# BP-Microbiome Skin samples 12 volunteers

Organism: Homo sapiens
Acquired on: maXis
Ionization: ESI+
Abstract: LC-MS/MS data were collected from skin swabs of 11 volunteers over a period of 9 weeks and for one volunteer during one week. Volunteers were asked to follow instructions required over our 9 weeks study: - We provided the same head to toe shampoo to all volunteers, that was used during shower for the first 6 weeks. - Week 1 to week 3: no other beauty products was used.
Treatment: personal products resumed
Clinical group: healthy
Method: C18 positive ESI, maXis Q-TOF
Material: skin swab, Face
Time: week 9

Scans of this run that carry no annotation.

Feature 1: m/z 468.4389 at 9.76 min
strong (>30%): 107.970 189.011 212.204 226.217 240.230 241.234 334.816 350.826 352.797
medium (5-30%): 124.965 178.113 245.227 258.239 308.014

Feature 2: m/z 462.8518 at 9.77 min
strong (>30%): 184.200 200.009 216.916 226.950 227.975 244.076 260.943 265.189 284.820 294.933 295.087 295.220 350.800 395.031

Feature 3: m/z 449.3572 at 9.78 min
strong (>30%): 449.361
medium (5-30%): 90.975 99.124 133.088 158.964 204.911 224.069 226.955 242.845 360.046 383.182 385.181 391.146 405.347

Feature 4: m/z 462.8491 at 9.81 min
strong (>30%): 90.975 184.893 200.952 226.949 268.824 460.266
medium (5-30%): 82.947 181.196 208.906 280.826 294.944 295.084 360.121 393.279

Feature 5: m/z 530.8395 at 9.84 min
strong (>30%): 90.977 107.089 135.121 140.064 158.961 226.952 226.984 227.198 324.866 352.821 383.371 472.876 528.355 528.890

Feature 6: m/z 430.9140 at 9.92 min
strong (>30%): 226.951
medium (5-30%): 90.978 158.962 182.080 182.899 184.887 189.811 228.958 245.181 294.938 294.961 382.735 386.774 394.278

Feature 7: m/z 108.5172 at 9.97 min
strong (>30%): 87.001 88.005 97.009 98.013 99.011 100.012
medium (5-30%): 90.949 92.978

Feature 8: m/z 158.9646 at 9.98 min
strong (>30%): 89.938 95.973 97.968 99.935 101.005 112.963 113.965 117.968 131.976 135.966 141.958 141.986 142.095 143.080

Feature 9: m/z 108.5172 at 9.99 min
strong (>30%): 87.003 90.948 96.009 98.012
medium (5-30%): 81.938 89.024 89.962 95.015 97.029 99.014 101.013 105.014 105.032 106.014

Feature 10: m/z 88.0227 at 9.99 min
strong (>30%): 79.016 88.023
medium (5-30%): 74.936 86.013

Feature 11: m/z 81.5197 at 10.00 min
strong (>30%): 79.016
